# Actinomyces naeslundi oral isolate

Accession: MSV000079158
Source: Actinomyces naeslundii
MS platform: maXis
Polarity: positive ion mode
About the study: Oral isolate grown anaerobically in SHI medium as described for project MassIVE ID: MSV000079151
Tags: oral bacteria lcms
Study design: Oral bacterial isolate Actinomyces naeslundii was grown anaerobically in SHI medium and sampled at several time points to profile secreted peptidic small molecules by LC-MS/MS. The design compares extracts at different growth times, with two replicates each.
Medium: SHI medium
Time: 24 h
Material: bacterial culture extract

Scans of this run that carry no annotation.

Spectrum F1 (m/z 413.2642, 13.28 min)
1. 109.101 : 13
2. 123.120 : 9
3. 150.154 : 8
4. 158.969 : 10
5. 186.221 : 9
6. 276.289 : 9
7. 286.225 : 11
8. 300.838 : 10
9. 301.133 : 10
10. 371.386 : 10
11. 392.197 : 13
12. 396.425 : 11
13. 398.342 : 11
14. 410.371 : 8
15. 410.471 : 55
16. 411.344 : 22
17. 411.471 : 27
18. 413.266 : 100

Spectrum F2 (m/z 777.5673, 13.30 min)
1. 124.938 : 8
2. 135.000 : 9
3. 146.979 : 8
4. 164.142 : 8
5. 184.070 : 10
6. 226.945 : 14
7. 269.993 : 10
8. 302.996 : 9
9. 309.985 : 8
10. 352.894 : 10
11. 573.856 : 8
12. 597.485 : 8
13. 726.549 : 10
14. 774.547 : 11
15. 774.635 : 15
16. 775.537 : 16
17. 775.611 : 13
18. 777.569 : 100

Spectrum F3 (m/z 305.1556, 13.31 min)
1. 292.103 : 8
2. 301.837 : 5
3. 303.228 : 11
4. 305.157 : 100

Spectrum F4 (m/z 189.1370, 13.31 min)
1. 94.073 : 7
2. 134.096 : 45
3. 135.096 : 6
4. 147.953 : 8
5. 149.119 : 38
6. 150.125 : 7
7. 151.100 : 5
8. 160.097 : 5
9. 163.967 : 4
10. 173.103 : 6
11. 174.130 : 6
12. 175.084 : 7
13. 175.132 : 6
14. 189.139 : 100

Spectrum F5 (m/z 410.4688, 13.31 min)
1. 109.101 : 7
2. 121.101 : 7
3. 135.003 : 16
4. 171.988 : 6
5. 184.071 : 7
6. 184.890 : 6
7. 185.075 : 9
8. 186.219 : 7
9. 226.221 : 7
10. 237.165 : 7
11. 264.267 : 12
12. 269.304 : 8
13. 270.976 : 7
14. 309.159 : 6
15. 335.279 : 10
16. 371.298 : 7
17. 399.363 : 10
18. 410.471 : 100

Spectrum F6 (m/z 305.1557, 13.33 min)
1. 158.967 : 5
2. 212.237 : 8
3. 236.987 : 4
4. 272.123 : 7
5. 285.212 : 6
6. 302.753 : 8
7. 303.140 : 14
8. 303.186 : 7
9. 305.157 : 100

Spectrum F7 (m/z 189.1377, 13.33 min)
1. 106.903 : 12
2. 110.087 : 7
3. 118.966 : 8
4. 120.961 : 11
5. 121.977 : 7
6. 134.095 : 60
7. 135.099 : 13
8. 148.107 : 12
9. 149.119 : 98
10. 150.120 : 12
11. 151.139 : 12
12. 172.087 : 9
13. 172.116 : 7
14. 173.107 : 10
15. 174.127 : 10
16. 175.090 : 8
17. 187.119 : 7
18. 189.138 : 100

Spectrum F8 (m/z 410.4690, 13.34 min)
1. 107.967 : 7
2. 150.125 : 7
3. 184.885 : 8
4. 185.072 : 9
5. 186.220 : 6
6. 214.248 : 7
7. 264.271 : 7
8. 269.229 : 10
9. 325.332 : 8
10. 343.244 : 5
11. 344.267 : 8
12. 368.985 : 7
13. 389.223 : 6
14. 391.374 : 5
15. 407.381 : 6
16. 408.326 : 8
17. 408.362 : 5
18. 410.471 : 100

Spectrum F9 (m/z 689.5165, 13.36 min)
1. 150.124 : 31
2. 184.071 : 13
3. 215.003 : 13
4. 216.926 : 10
5. 217.115 : 11
6. 218.917 : 12
7. 232.915 : 10
8. 333.895 : 10
9. 353.260 : 11
10. 423.390 : 13
11. 483.905 : 10
12. 533.082 : 12
13. 550.317 : 12
14. 550.919 : 14
15. 686.425 : 24
16. 687.370 : 12
17. 687.618 : 22
18. 689.513 : 100

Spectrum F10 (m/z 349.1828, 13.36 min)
1. 164.140 : 12
2. 188.067 : 14
3. 204.108 : 11
4. 215.029 : 15
5. 240.058 : 9
6. 271.874 : 7
7. 285.105 : 7
8. 295.946 : 12
9. 333.168 : 10
10. 347.178 : 12
11. 349.182 : 100

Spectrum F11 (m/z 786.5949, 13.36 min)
1. 150.130 : 11
2. 165.123 : 12
3. 184.073 : 100
4. 185.076 : 18
5. 226.945 : 22
6. 244.980 : 18
7. 264.929 : 12
8. 265.256 : 12
9. 267.263 : 12
10. 310.923 : 12
11. 511.915 : 11
12. 584.890 : 14
13. 608.882 : 14
14. 647.501 : 13
15. 719.845 : 13
16. 782.555 : 13
17. 784.711 : 14
18. 786.593 : 46

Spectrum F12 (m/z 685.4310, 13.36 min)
1. 150.127 : 100
2. 151.134 : 13
3. 172.955 : 13
4. 175.952 : 11
5. 192.918 : 12
6. 241.961 : 11
7. 286.043 : 13
8. 328.899 : 13
9. 379.938 : 17
10. 425.247 : 13
11. 466.543 : 14
12. 616.556 : 19
13. 617.569 : 13
14. 644.021 : 12
15. 671.207 : 12
16. 682.590 : 13
17. 683.623 : 14
18. 685.435 : 65

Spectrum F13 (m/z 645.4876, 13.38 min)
1. 116.069 : 10
2. 150.124 : 12
3. 200.950 : 10
4. 218.158 : 9
5. 244.986 : 12
6. 324.206 : 11
7. 328.228 : 9
8. 329.203 : 9
9. 336.931 : 12
10. 357.187 : 9
11. 371.931 : 11
12. 374.931 : 9
13. 375.135 : 9
14. 437.869 : 14
15. 439.312 : 9
16. 642.538 : 9
17. 642.634 : 9
18. 645.487 : 100

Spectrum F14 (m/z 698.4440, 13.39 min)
1. 135.002 : 21
2. 184.085 : 23
3. 226.952 : 24
4. 233.152 : 17
5. 280.963 : 18
6. 311.289 : 37
7. 384.334 : 18
8. 397.294 : 16
9. 461.335 : 15
10. 479.367 : 16
11. 480.776 : 15
12. 561.517 : 19
13. 561.553 : 16
14. 565.013 : 18
15. 612.862 : 17
16. 649.407 : 18
17. 696.654 : 25
18. 698.444 : 100

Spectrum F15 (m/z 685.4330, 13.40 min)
1. 123.047 : 3
2. 129.989 : 4
3. 135.006 : 3
4. 150.127 : 13
5. 226.950 : 4
6. 243.950 : 3
7. 296.998 : 5
8. 313.855 : 4
9. 380.950 : 3
10. 401.953 : 3
11. 430.914 : 3
12. 473.429 : 3
13. 558.852 : 3
14. 616.563 : 4
15. 617.521 : 7
16. 618.506 : 4
17. 683.424 : 4
18. 685.438 : 100

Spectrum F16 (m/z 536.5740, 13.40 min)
1. 135.005 : 4
2. 150.125 : 3
3. 227.957 : 3
4. 230.047 : 3
5. 250.184 : 3
6. 265.961 : 3
7. 271.257 : 3
8. 284.298 : 11
9. 285.296 : 5
10. 311.290 : 3
11. 315.006 : 3
12. 340.363 : 3
13. 368.382 : 3
14. 494.549 : 3
15. 495.431 : 3
16. 496.317 : 3
17. 520.508 : 3
18. 536.576 : 100

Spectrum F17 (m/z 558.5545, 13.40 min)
1. 136.011 : 12
2. 150.128 : 11
3. 184.893 : 12
4. 200.946 : 12
5. 270.976 : 9
6. 324.902 : 10
7. 336.917 : 11
8. 352.898 : 27
9. 355.956 : 11
10. 369.196 : 10
11. 374.939 : 11
12. 420.897 : 9
13. 422.881 : 10
14. 454.355 : 12
15. 521.293 : 12
16. 556.296 : 11
17. 556.558 : 11
18. 558.558 : 100

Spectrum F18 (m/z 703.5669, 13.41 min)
1. 107.963 : 8
2. 124.998 : 8
3. 150.135 : 7
4. 184.073 : 100
5. 185.073 : 8
6. 185.118 : 10
7. 186.078 : 7
8. 428.051 : 7
9. 430.915 : 13
10. 432.969 : 8
11. 561.526 : 20
12. 562.530 : 13
13. 563.535 : 8
14. 564.555 : 7
15. 632.493 : 7
16. 679.193 : 9
17. 700.553 : 11
18. 701.548 : 9

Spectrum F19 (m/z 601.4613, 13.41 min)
1. 107.965 : 9
2. 150.130 : 8
3. 151.129 : 9
4. 168.958 : 11
5. 226.951 : 11
6. 300.907 : 7
7. 315.147 : 8
8. 338.962 : 8
9. 345.209 : 10
10. 362.921 : 10
11. 374.003 : 9
12. 396.937 : 7
13. 466.900 : 8
14. 467.838 : 10
15. 558.563 : 18
16. 559.562 : 12
17. 599.488 : 12
18. 601.462 : 100

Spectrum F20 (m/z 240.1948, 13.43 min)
1. 111.077 : 5
2. 121.101 : 5
3. 124.087 : 5
4. 125.095 : 6
5. 152.105 : 5
6. 164.148 : 4
7. 179.083 : 4
8. 181.159 : 13
9. 184.139 : 7
10. 197.109 : 5
11. 198.223 : 7
12. 211.122 : 6
13. 223.184 : 6
14. 240.195 : 100

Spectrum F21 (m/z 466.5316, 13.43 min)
1. 135.004 : 7
2. 142.120 : 6
3. 157.021 : 5
4. 158.970 : 5
5. 195.075 : 5
6. 212.237 : 10
7. 215.260 : 6
8. 226.952 : 4
9. 242.294 : 5
10. 244.980 : 6
11. 259.284 : 6
12. 268.302 : 5
13. 291.240 : 5
14. 365.275 : 4
15. 425.336 : 6
16. 463.362 : 6
17. 464.354 : 12
18. 466.535 : 100

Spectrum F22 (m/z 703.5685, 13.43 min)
1. 135.006 : 13
2. 184.072 : 100
3. 185.072 : 22
4. 226.951 : 43
5. 280.267 : 16
6. 309.295 : 12
7. 362.915 : 14
8. 363.934 : 13
9. 388.893 : 12
10. 402.200 : 13
11. 430.907 : 26
12. 464.895 : 12
13. 488.263 : 12
14. 561.519 : 26
15. 563.527 : 17
16. 699.950 : 18
17. 701.414 : 13
18. 703.575 : 32

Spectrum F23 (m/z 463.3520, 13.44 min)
1. 134.998 : 10
2. 138.056 : 15
3. 156.084 : 14
4. 158.961 : 12
5. 214.257 : 11
6. 240.107 : 12
7. 242.286 : 12
8. 243.943 : 11
9. 266.971 : 13
10. 273.254 : 11
11. 352.801 : 10
12. 423.325 : 13
13. 460.331 : 10
14. 460.373 : 23
15. 461.270 : 12
16. 461.334 : 34
17. 461.378 : 17
18. 463.354 : 100

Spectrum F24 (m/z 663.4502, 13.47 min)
1. 287.972 : 11
2. 307.104 : 15
3. 327.077 : 16
4. 383.138 : 30
5. 394.889 : 10
6. 439.202 : 64
7. 440.206 : 24
8. 441.208 : 13
9. 495.266 : 72
10. 496.263 : 67
11. 551.322 : 25
12. 552.339 : 17
13. 607.391 : 31
14. 608.391 : 26
15. 609.392 : 15
16. 659.616 : 10
17. 661.436 : 18
18. 663.454 : 100

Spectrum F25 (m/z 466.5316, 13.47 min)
1. 111.114 : 6
2. 158.964 : 5
3. 176.991 : 5
4. 200.952 : 4
5. 212.234 : 5
6. 214.254 : 5
7. 225.156 : 6
8. 240.270 : 5
9. 242.286 : 5
10. 243.933 : 5
11. 357.124 : 4
12. 426.332 : 4
13. 433.301 : 5
14. 448.414 : 5
15. 463.352 : 7
16. 464.315 : 5
17. 464.355 : 16
18. 466.533 : 100

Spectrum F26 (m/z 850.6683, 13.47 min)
1. 149.115 : 5
2. 158.957 : 5
3. 185.115 : 6
4. 189.139 : 100
5. 190.144 : 7
6. 225.933 : 6
7. 226.951 : 9
8. 270.262 : 6
9. 290.141 : 5
10. 397.782 : 6
11. 422.891 : 6
12. 427.405 : 5
13. 459.306 : 6
14. 631.232 : 6
15. 644.891 : 6
16. 685.427 : 7
17. 787.853 : 7
18. 850.671 : 89

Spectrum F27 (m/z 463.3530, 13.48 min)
1. 135.001 : 12
2. 226.967 : 11
3. 242.284 : 19
4. 243.948 : 11
5. 244.958 : 11
6. 265.256 : 14
7. 309.986 : 15
8. 326.899 : 13
9. 350.301 : 10
10. 377.185 : 12
11. 393.199 : 8
12. 421.358 : 9
13. 425.338 : 8
14. 443.309 : 9
15. 457.691 : 7
16. 460.375 : 9
17. 461.334 : 67
18. 463.355 : 100

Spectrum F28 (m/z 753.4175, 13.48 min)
1. 110.108 : 12
2. 120.970 : 12
3. 135.000 : 13
4. 158.959 : 10
5. 177.038 : 14
6. 184.068 : 18
7. 217.113 : 13
8. 226.956 : 11
9. 243.939 : 11
10. 270.977 : 14
11. 347.179 : 10
12. 492.948 : 11
13. 685.438 : 100
14. 686.440 : 36
15. 687.442 : 18
16. 694.406 : 10
17. 709.380 : 14
18. 751.608 : 15

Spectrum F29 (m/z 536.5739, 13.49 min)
1. 100.073 : 3
2. 102.091 : 3
3. 130.118 : 2
4. 205.167 : 3
5. 228.227 : 4
6. 265.974 : 3
7. 270.307 : 4
8. 270.982 : 4
9. 284.292 : 19
10. 285.297 : 5
11. 289.784 : 3
12. 336.926 : 3
13. 446.469 : 3
14. 467.338 : 3
15. 493.854 : 4
16. 513.614 : 3
17. 533.432 : 3
18. 536.575 : 100

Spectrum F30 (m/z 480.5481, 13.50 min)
1. 107.967 : 5
2. 175.962 : 5
3. 206.890 : 6
4. 216.921 : 7
5. 218.925 : 6
6. 230.240 : 6
7. 242.286 : 9
8. 250.143 : 5
9. 411.868 : 5
10. 419.337 : 5
11. 441.300 : 9
12. 443.283 : 5
13. 461.347 : 6
14. 466.336 : 6
15. 477.324 : 10
16. 477.408 : 7
17. 478.327 : 5
18. 480.548 : 100

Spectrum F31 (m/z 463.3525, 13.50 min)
1. 123.936 : 21
2. 135.007 : 28
3. 195.993 : 22
4. 200.946 : 24
5. 226.950 : 30
6. 227.957 : 22
7. 242.286 : 23
8. 243.940 : 22
9. 262.099 : 22
10. 269.964 : 20
11. 270.979 : 25
12. 382.214 : 21
13. 394.877 : 20
14. 442.814 : 19
15. 460.307 : 22
16. 461.341 : 85
17. 461.407 : 21
18. 463.350 : 100

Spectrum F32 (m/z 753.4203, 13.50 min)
1. 99.079 : 8
2. 135.004 : 8
3. 184.068 : 9
4. 218.981 : 9
5. 226.954 : 9
6. 256.911 : 9
7. 270.982 : 9
8. 300.148 : 12
9. 409.162 : 9
10. 439.194 : 9
11. 479.907 : 8
12. 489.886 : 9
13. 685.435 : 100
14. 686.440 : 54
15. 704.479 : 10
16. 748.869 : 8
17. 751.542 : 25
18. 753.419 : 22

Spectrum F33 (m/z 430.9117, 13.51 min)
1. 107.044 : 12
2. 158.962 : 10
3. 175.116 : 9
4. 184.974 : 11
5. 199.146 : 7
6. 215.137 : 10
7. 226.952 : 100
8. 227.948 : 9
9. 229.784 : 9
10. 269.961 : 7
11. 277.156 : 10
12. 362.924 : 24
13. 389.344 : 9
14. 411.355 : 9
15. 429.275 : 10
16. 429.307 : 9
17. 429.374 : 34

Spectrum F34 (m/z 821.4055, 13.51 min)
1. 135.001 : 11
2. 151.131 : 31
3. 159.965 : 13
4. 161.106 : 35
5. 164.143 : 22
6. 184.075 : 35
7. 208.904 : 13
8. 252.266 : 12
9. 261.136 : 14
10. 299.062 : 11
11. 365.130 : 11
12. 430.923 : 12
13. 617.853 : 19
14. 680.411 : 11
15. 685.437 : 100
16. 686.440 : 80
17. 686.597 : 18
18. 819.665 : 11

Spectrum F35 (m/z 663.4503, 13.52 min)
1. 150.128 : 14
2. 151.130 : 8
3. 363.177 : 5
4. 383.141 : 25
5. 384.145 : 10
6. 439.202 : 63
7. 440.207 : 23
8. 441.211 : 5
9. 495.265 : 82
10. 496.265 : 22
11. 527.915 : 4
12. 551.325 : 21
13. 552.335 : 12
14. 607.389 : 52
15. 608.396 : 9
16. 609.392 : 7
17. 661.439 : 8
18. 663.453 : 100

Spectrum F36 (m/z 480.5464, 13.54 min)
1. 177.112 : 7
2. 217.077 : 7
3. 226.945 : 8
4. 242.285 : 5
5. 277.909 : 5
6. 277.952 : 5
7. 278.211 : 7
8. 282.954 : 5
9. 338.951 : 6
10. 343.115 : 5
11. 441.316 : 5
12. 449.245 : 5
13. 477.335 : 7
14. 478.234 : 6
15. 478.337 : 16
16. 478.535 : 6
17. 478.578 : 6
18. 480.547 : 100

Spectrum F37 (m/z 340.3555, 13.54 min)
1. 114.088 : 12
2. 135.003 : 10
3. 156.139 : 14
4. 184.074 : 12
5. 201.204 : 11
6. 216.922 : 5
7. 236.133 : 8
8. 237.244 : 7
9. 253.922 : 6
10. 264.268 : 12
11. 270.971 : 13
12. 299.159 : 14
13. 303.304 : 10
14. 338.343 : 14
15. 340.356 : 100

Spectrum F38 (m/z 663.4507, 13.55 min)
1. 132.094 : 6
2. 150.129 : 4
3. 327.074 : 8
4. 363.173 : 5
5. 383.140 : 34
6. 384.143 : 5
7. 439.202 : 69
8. 440.204 : 19
9. 495.266 : 76
10. 496.269 : 32
11. 497.256 : 5
12. 551.324 : 19
13. 552.329 : 5
14. 607.391 : 27
15. 608.390 : 14
16. 660.447 : 5
17. 661.434 : 6
18. 663.451 : 100

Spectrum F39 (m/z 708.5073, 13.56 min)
1. 133.978 : 9
2. 150.130 : 9
3. 185.083 : 11
4. 226.950 : 15
5. 439.200 : 26
6. 440.219 : 23
7. 494.080 : 9
8. 495.264 : 100
9. 496.270 : 30
10. 497.274 : 14
11. 551.330 : 58
12. 552.329 : 34
13. 576.180 : 12
14. 607.390 : 12
15. 663.454 : 54
16. 664.453 : 38
17. 665.460 : 12
18. 708.508 : 95

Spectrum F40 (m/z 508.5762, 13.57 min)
1. 107.082 : 7
2. 135.005 : 8
3. 150.125 : 7
4. 151.024 : 7
5. 216.917 : 7
6. 243.956 : 9
7. 256.298 : 9
8. 257.304 : 8
9. 284.289 : 15
10. 354.080 : 7
11. 360.351 : 7
12. 442.998 : 6
13. 451.327 : 9
14. 465.365 : 8
15. 503.749 : 7
16. 506.352 : 7
17. 506.565 : 10
18. 508.580 : 100

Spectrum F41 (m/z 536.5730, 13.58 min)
1. 135.004 : 3
2. 200.950 : 5
3. 223.095 : 3
4. 226.947 : 4
5. 264.275 : 3
6. 265.964 : 4
7. 284.294 : 14
8. 285.290 : 3
9. 289.964 : 3
10. 336.928 : 3
11. 396.933 : 3
12. 404.935 : 3
13. 493.346 : 4
14. 511.164 : 4
15. 520.521 : 3
16. 534.372 : 4
17. 534.557 : 3
18. 536.574 : 100

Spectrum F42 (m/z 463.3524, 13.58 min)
1. 128.956 : 5
2. 129.995 : 6
3. 135.006 : 8
4. 200.953 : 5
5. 212.092 : 6
6. 226.957 : 5
7. 243.943 : 6
8. 265.967 : 6
9. 268.938 : 6
10. 270.308 : 7
11. 270.984 : 5
12. 310.006 : 6
13. 315.172 : 5
14. 351.210 : 6
15. 424.276 : 6
16. 460.380 : 5
17. 461.340 : 20
18. 463.354 : 100

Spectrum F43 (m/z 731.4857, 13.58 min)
1. 135.116 : 5
2. 200.946 : 8
3. 226.961 : 5
4. 243.947 : 5
5. 309.301 : 6
6. 325.271 : 5
7. 589.548 : 6
8. 590.548 : 14
9. 590.594 : 5
10. 591.574 : 6
11. 664.456 : 5
12. 685.431 : 18
13. 686.440 : 100
14. 687.444 : 94
15. 688.443 : 34
16. 704.452 : 5
17. 729.566 : 5
18. 731.482 : 10

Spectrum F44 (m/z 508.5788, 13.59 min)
1. 135.003 : 5
2. 158.965 : 5
3. 200.102 : 7
4. 201.086 : 5
5. 226.949 : 5
6. 256.306 : 7
7. 270.309 : 6
8. 270.979 : 5
9. 303.890 : 5
10. 315.002 : 5
11. 340.959 : 6
12. 343.045 : 6
13. 353.085 : 5
14. 372.949 : 7
15. 490.526 : 5
16. 506.173 : 7
17. 506.406 : 5
18. 508.580 : 100

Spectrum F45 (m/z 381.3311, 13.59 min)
1. 146.035 : 5
2. 158.965 : 8
3. 175.952 : 10
4. 176.935 : 5
5. 203.148 : 6
6. 210.958 : 4
7. 226.949 : 7
8. 243.939 : 9
9. 263.257 : 4
10. 296.340 : 6
11. 296.364 : 3
12. 313.020 : 7
13. 322.875 : 6
14. 342.222 : 6
15. 354.676 : 7
16. 379.221 : 5
17. 379.332 : 7
18. 381.333 : 100

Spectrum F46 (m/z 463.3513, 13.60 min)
1. 135.005 : 7
2. 140.993 : 6
3. 187.135 : 10
4. 200.950 : 7
5. 214.245 : 7
6. 242.286 : 5
7. 270.978 : 12
8. 271.982 : 6
9. 275.195 : 6
10. 328.918 : 8
11. 329.246 : 7
12. 340.151 : 6
13. 351.890 : 5
14. 419.155 : 9
15. 460.314 : 6
16. 461.339 : 41
17. 461.408 : 6
18. 463.355 : 100

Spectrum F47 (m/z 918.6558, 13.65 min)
1. 135.005 : 9
2. 244.977 : 12
3. 252.171 : 12
4. 253.231 : 10
5. 255.214 : 9
6. 259.087 : 15
7. 362.932 : 11
8. 467.528 : 11
9. 566.836 : 10
10. 628.436 : 10
11. 685.444 : 13
12. 729.640 : 9
13. 734.804 : 10
14. 736.893 : 10
15. 850.673 : 100
16. 851.672 : 40
17. 852.677 : 12
18. 915.734 : 11

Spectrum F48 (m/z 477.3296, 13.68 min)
1. 109.105 : 30
2. 135.004 : 72
3. 136.020 : 19
4. 158.972 : 23
5. 186.184 : 25
6. 200.950 : 21
7. 228.226 : 25
8. 243.214 : 21
9. 256.266 : 23
10. 266.288 : 19
11. 270.976 : 100
12. 343.912 : 20
13. 406.960 : 19
14. 435.332 : 23
15. 459.320 : 22
16. 475.272 : 21
17. 475.324 : 76
18. 477.336 : 85

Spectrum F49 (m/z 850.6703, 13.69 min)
1. 158.962 : 3
2. 161.132 : 3
3. 189.139 : 25
4. 190.139 : 3
5. 237.190 : 3
6. 244.983 : 3
7. 259.929 : 3
8. 270.978 : 5
9. 374.234 : 3
10. 467.038 : 3
11. 472.906 : 3
12. 484.311 : 3
13. 525.847 : 3
14. 602.506 : 3
15. 685.426 : 3
16. 716.933 : 3
17. 719.755 : 3
18. 850.673 : 100

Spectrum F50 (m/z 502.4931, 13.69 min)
1. 158.962 : 11
2. 173.070 : 8
3. 226.949 : 9
4. 249.206 : 10
5. 257.075 : 13
6. 270.972 : 9
7. 331.192 : 9
8. 437.349 : 11
9. 458.284 : 9
10. 461.338 : 71
11. 462.337 : 23
12. 463.356 : 85
13. 463.415 : 9
14. 464.355 : 18
15. 464.997 : 9
16. 465.384 : 10
17. 479.343 : 9
18. 502.496 : 100

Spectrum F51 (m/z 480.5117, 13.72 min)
1. 151.149 : 4
2. 158.155 : 3
3. 200.201 : 4
4. 201.210 : 4
5. 226.952 : 5
6. 228.232 : 7
7. 242.286 : 5
8. 256.262 : 13
9. 257.267 : 6
10. 257.296 : 3
11. 258.276 : 3
12. 279.029 : 4
13. 312.141 : 3
14. 326.340 : 3
15. 341.889 : 3
16. 441.302 : 4
17. 478.342 : 5
18. 480.516 : 100

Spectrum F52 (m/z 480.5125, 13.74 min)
1. 116.105 : 2
2. 130.123 : 2
3. 135.005 : 2
4. 158.971 : 3
5. 196.211 : 2
6. 228.231 : 5
7. 243.947 : 2
8. 256.262 : 15
9. 256.296 : 4
10. 257.264 : 6
11. 298.314 : 2
12. 312.332 : 2
13. 340.353 : 2
14. 415.013 : 2
15. 441.293 : 7
16. 478.340 : 3
17. 478.557 : 2
18. 480.515 : 100

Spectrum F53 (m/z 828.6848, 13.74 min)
1. 135.008 : 12
2. 164.146 : 44
3. 186.072 : 14
4. 200.951 : 14
5. 216.963 : 11
6. 226.953 : 19
7. 252.269 : 18
8. 264.268 : 100
9. 265.270 : 22
10. 282.281 : 12
11. 292.318 : 12
12. 339.197 : 11
13. 377.959 : 11
14. 630.603 : 16
15. 648.628 : 19
16. 649.637 : 15
17. 694.990 : 12
18. 810.682 : 23

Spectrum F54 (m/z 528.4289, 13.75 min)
1. 158.962 : 29
2. 226.949 : 38
3. 265.957 : 29
4. 270.983 : 23
5. 310.957 : 22
6. 326.909 : 21
7. 327.058 : 22
8. 453.309 : 26
9. 463.357 : 27
10. 467.529 : 26
11. 480.519 : 36
12. 482.535 : 23
13. 494.793 : 20
14. 508.428 : 23
15. 524.602 : 21
16. 525.327 : 23
17. 525.604 : 45
18. 528.430 : 100

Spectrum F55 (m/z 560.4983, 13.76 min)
1. 226.949 : 5
2. 227.954 : 4
3. 270.978 : 5
4. 285.923 : 5
5. 287.962 : 4
6. 298.351 : 5
7. 314.247 : 6
8. 354.894 : 5
9. 363.163 : 4
10. 423.954 : 7
11. 457.899 : 4
12. 480.994 : 4
13. 515.326 : 4
14. 537.632 : 5
15. 557.488 : 5
16. 558.081 : 5
17. 558.557 : 86
18. 560.501 : 100

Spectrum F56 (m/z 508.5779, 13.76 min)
1. 218.029 : 5
2. 226.946 : 8
3. 242.286 : 5
4. 256.271 : 5
5. 265.965 : 4
6. 268.296 : 5
7. 271.330 : 4
8. 283.265 : 7
9. 301.909 : 5
10. 355.074 : 4
11. 464.351 : 4
12. 465.372 : 6
13. 466.372 : 12
14. 505.390 : 7
15. 505.509 : 5
16. 506.330 : 5
17. 506.550 : 10
18. 508.581 : 100

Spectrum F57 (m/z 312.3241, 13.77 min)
1. 135.001 : 21
2. 155.139 : 5
3. 158.964 : 9
4. 175.957 : 10
5. 177.052 : 11
6. 243.903 : 8
7. 268.309 : 12
8. 272.978 : 8
9. 294.325 : 17
10. 312.325 : 100

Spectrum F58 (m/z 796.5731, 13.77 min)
1. 134.093 : 22
2. 136.111 : 62
3. 150.127 : 100
4. 151.128 : 17
5. 162.048 : 9
6. 184.080 : 14
7. 200.952 : 12
8. 226.952 : 9
9. 248.089 : 9
10. 265.269 : 11
11. 388.885 : 8
12. 488.861 : 9
13. 591.477 : 9
14. 624.814 : 9
15. 625.844 : 8
16. 729.145 : 9
17. 778.863 : 11
18. 793.578 : 11

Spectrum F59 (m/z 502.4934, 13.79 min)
1. 129.989 : 6
2. 135.003 : 7
3. 184.885 : 5
4. 216.922 : 7
5. 228.956 : 5
6. 239.131 : 4
7. 282.949 : 5
8. 352.170 : 4
9. 459.339 : 6
10. 460.325 : 4
11. 460.801 : 4
12. 461.337 : 7
13. 463.350 : 22
14. 464.352 : 5
15. 465.386 : 5
16. 500.277 : 5
17. 500.526 : 5
18. 502.496 : 100

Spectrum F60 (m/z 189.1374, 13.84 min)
1. 107.086 : 7
2. 134.096 : 56
3. 135.100 : 8
4. 146.093 : 6
5. 148.079 : 5
6. 148.111 : 6
7. 149.120 : 54
8. 150.125 : 10
9. 159.088 : 6
10. 160.109 : 7
11. 161.034 : 3
12. 161.102 : 6
13. 172.114 : 8
14. 174.118 : 10
15. 187.089 : 4
16. 189.139 : 100

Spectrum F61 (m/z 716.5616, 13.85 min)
1. 135.001 : 20
2. 151.152 : 14
3. 158.963 : 15
4. 242.935 : 15
5. 243.941 : 22
6. 252.268 : 40
7. 264.272 : 100
8. 265.268 : 31
9. 282.278 : 15
10. 447.908 : 15
11. 536.498 : 33
12. 537.512 : 18
13. 554.520 : 29
14. 577.526 : 20
15. 577.556 : 18
16. 698.557 : 56
17. 713.597 : 15
18. 714.631 : 27

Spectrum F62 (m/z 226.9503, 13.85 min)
1. 90.973 : 56
2. 122.091 : 51
3. 127.098 : 60
4. 128.142 : 60
5. 142.122 : 40
6. 142.167 : 60
7. 143.959 : 68
8. 158.961 : 100
9. 159.975 : 54
10. 161.039 : 42
11. 167.062 : 45
12. 167.178 : 49
13. 184.204 : 65
14. 185.212 : 47
15. 210.172 : 36
16. 212.119 : 61
17. 225.142 : 53
18. 225.205 : 50

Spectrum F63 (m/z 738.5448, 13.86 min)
1. 120.964 : 8
2. 135.002 : 15
3. 150.122 : 6
4. 158.963 : 4
5. 164.005 : 4
6. 226.979 : 4
7. 244.982 : 4
8. 248.880 : 5
9. 265.964 : 4
10. 420.889 : 4
11. 484.319 : 5
12. 559.498 : 5
13. 600.555 : 5
14. 668.606 : 4
15. 735.497 : 5
16. 736.450 : 5
17. 736.614 : 4
18. 738.549 : 100

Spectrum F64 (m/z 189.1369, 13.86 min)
1. 119.075 : 5
2. 120.068 : 7
3. 134.097 : 64
4. 135.100 : 9
5. 136.102 : 7
6. 145.087 : 6
7. 146.955 : 8
8. 149.120 : 71
9. 150.121 : 17
10. 154.001 : 4
11. 156.080 : 5
12. 159.090 : 6
13. 161.120 : 6
14. 173.115 : 8
15. 174.125 : 6
16. 175.100 : 8
17. 187.130 : 6
18. 189.139 : 100

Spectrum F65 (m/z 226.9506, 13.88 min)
1. 68.887 : 55
2. 114.959 : 60
3. 142.156 : 85
4. 143.113 : 79
5. 143.960 : 88
6. 158.964 : 100
7. 168.080 : 79
8. 171.092 : 84
9. 183.098 : 66
10. 185.199 : 71
11. 207.183 : 69
12. 209.101 : 37
13. 211.111 : 77
14. 225.100 : 59
15. 225.205 : 78

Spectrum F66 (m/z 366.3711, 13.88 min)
1. 96.084 : 4
2. 107.086 : 4
3. 109.102 : 5
4. 139.111 : 4
5. 140.153 : 4
6. 167.142 : 5
7. 169.204 : 4
8. 185.885 : 4
9. 241.253 : 5
10. 268.269 : 4
11. 279.279 : 5
12. 331.335 : 15
13. 332.320 : 4
14. 349.345 : 20
15. 350.344 : 11
16. 364.200 : 4
17. 364.321 : 4
18. 366.373 : 100

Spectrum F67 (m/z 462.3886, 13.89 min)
1. 129.986 : 34
2. 135.003 : 39
3. 200.953 : 28
4. 214.243 : 23
5. 226.948 : 33
6. 230.123 : 17
7. 242.284 : 23
8. 243.941 : 16
9. 268.968 : 16
10. 270.986 : 21
11. 328.907 : 20
12. 349.847 : 20
13. 362.285 : 17
14. 420.252 : 25
15. 433.463 : 19
16. 450.407 : 16
17. 460.447 : 16
18. 462.391 : 100

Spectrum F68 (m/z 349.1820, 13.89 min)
1. 137.113 : 6
2. 158.962 : 9
3. 164.140 : 8
4. 214.960 : 8
5. 337.137 : 6
6. 347.154 : 6
7. 347.202 : 5
8. 347.350 : 6
9. 349.184 : 100

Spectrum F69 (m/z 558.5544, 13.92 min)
1. 135.004 : 9
2. 136.088 : 8
3. 150.130 : 9
4. 200.953 : 9
5. 216.919 : 13
6. 226.951 : 14
7. 236.164 : 9
8. 265.954 : 9
9. 284.900 : 8
10. 289.917 : 8
11. 307.245 : 9
12. 315.010 : 8
13. 352.898 : 12
14. 457.016 : 8
15. 555.279 : 8
16. 556.571 : 9
17. 557.015 : 9
18. 558.559 : 100

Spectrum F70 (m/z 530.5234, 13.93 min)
1. 120.985 : 9
2. 134.996 : 11
3. 226.948 : 16
4. 270.975 : 17
5. 326.900 : 16
6. 329.236 : 10
7. 336.925 : 10
8. 352.891 : 10
9. 386.934 : 11
10. 459.410 : 10
11. 462.341 : 9
12. 464.363 : 11
13. 464.908 : 16
14. 491.341 : 12
15. 527.427 : 21
16. 528.406 : 9
17. 528.543 : 17
18. 530.529 : 100

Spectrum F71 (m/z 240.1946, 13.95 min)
1. 113.097 : 5
2. 123.120 : 5
3. 125.091 : 11
4. 126.097 : 4
5. 138.131 : 4
6. 152.105 : 8
7. 153.113 : 5
8. 153.162 : 5
9. 163.145 : 5
10. 181.158 : 17
11. 182.160 : 7
12. 183.179 : 3
13. 198.187 : 3
14. 222.186 : 5
15. 223.124 : 6
16. 228.035 : 6
17. 238.178 : 5
18. 240.195 : 100

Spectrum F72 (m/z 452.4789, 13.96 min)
1. 96.920 : 9
2. 135.001 : 12
3. 175.032 : 8
4. 200.201 : 16
5. 218.917 : 9
6. 226.946 : 7
7. 228.225 : 9
8. 247.009 : 10
9. 256.262 : 8
10. 270.288 : 10
11. 284.291 : 11
12. 322.964 : 8
13. 338.347 : 12
14. 376.293 : 9
15. 382.394 : 12
16. 386.354 : 8
17. 436.164 : 8
18. 452.482 : 100

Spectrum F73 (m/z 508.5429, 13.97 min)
1. 107.963 : 3
2. 148.950 : 3
3. 218.914 : 3
4. 226.946 : 3
5. 242.286 : 3
6. 256.262 : 13
7. 258.269 : 3
8. 284.292 : 7
9. 285.296 : 3
10. 312.315 : 3
11. 340.364 : 3
12. 423.308 : 3
13. 439.174 : 3
14. 464.521 : 4
15. 465.360 : 3
16. 466.372 : 3
17. 506.567 : 3
18. 508.547 : 100

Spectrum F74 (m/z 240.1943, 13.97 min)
1. 124.074 : 5
2. 129.107 : 3
3. 139.109 : 3
4. 153.167 : 5
5. 158.964 : 4
6. 180.145 : 7
7. 181.157 : 17
8. 182.162 : 3
9. 200.141 : 4
10. 223.129 : 3
11. 228.083 : 3
12. 238.144 : 4
13. 240.195 : 100
